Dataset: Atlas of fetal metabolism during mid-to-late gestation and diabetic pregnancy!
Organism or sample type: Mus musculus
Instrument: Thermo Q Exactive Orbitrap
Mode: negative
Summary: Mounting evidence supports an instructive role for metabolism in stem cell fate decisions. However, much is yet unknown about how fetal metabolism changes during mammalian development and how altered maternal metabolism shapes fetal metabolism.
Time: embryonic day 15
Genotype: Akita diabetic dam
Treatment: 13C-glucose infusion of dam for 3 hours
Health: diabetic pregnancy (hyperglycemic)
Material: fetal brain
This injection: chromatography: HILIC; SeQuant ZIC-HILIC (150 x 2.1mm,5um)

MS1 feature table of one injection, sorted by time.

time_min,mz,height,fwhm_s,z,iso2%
5.81,398.091,4.4e4,26,-,-
5.81,179.033,4.4e4,29,-,-
5.81,297.044,4.3e4,23,-,-
5.81,235.952,4.2e4,32,-,-
5.81,165.075,3.8e4,32,-,-
5.81,218.028,3.3e4,29,-,-
5.81,286.968,2.6e4,13,-,-
5.81,173.955,2.3e4,48,-,-
5.81,269.061,2.3e4,13,-,-
5.81,380.029,2.1e4,19,-,-
5.81,174.953,2.0e4,32,-,-
5.87,196.026,2.2e5,32,-,-
5.87,225.053,1.8e5,29,-,-
5.87,226.994,1.1e5,38,-,-
5.87,114.070,7.2e4,19,-,-
5.87,182.955,6.6e4,25,-,-
5.87,177.038,4.5e4,29,-,-
5.87,154.046,4.1e4,22,-,-
5.87,114.049,3.5e4,29,-,-
5.87,208.991,3.4e4,23,-,-
5.87,189.074,3.4e4,79,-,-
5.87,232.922,3.2e4,60,-,-
5.87,215.090,3.0e4,45,-,-
5.87,288.019,2.6e4,16,-,-
5.87,329.122,2.5e4,44,-,-
5.87,215.054,2.5e4,82,-,-
5.87,276.014,2.4e4,19,-,-
5.87,210.042,2.3e4,19,-,-
5.87,205.081,2.3e4,19,-,-
5.87,342.131,2.3e4,16,-,-
5.87,244.117,2.3e4,45,-,-
5.87,208.933,2.2e4,26,-,-
5.87,390.978,2.2e4,39,-,-
5.87,238.029,2.1e4,16,-,-
5.87,361.123,1.9e4,29,-,-
5.87,411.086,1.9e4,22,-,-
5.87,127.997,1.8e4,19,-,-
5.87,190.005,1.6e4,26,-,-
5.92,170.995,2.3e5,41,-,-
5.92,131.044,2.0e5,19,-,-
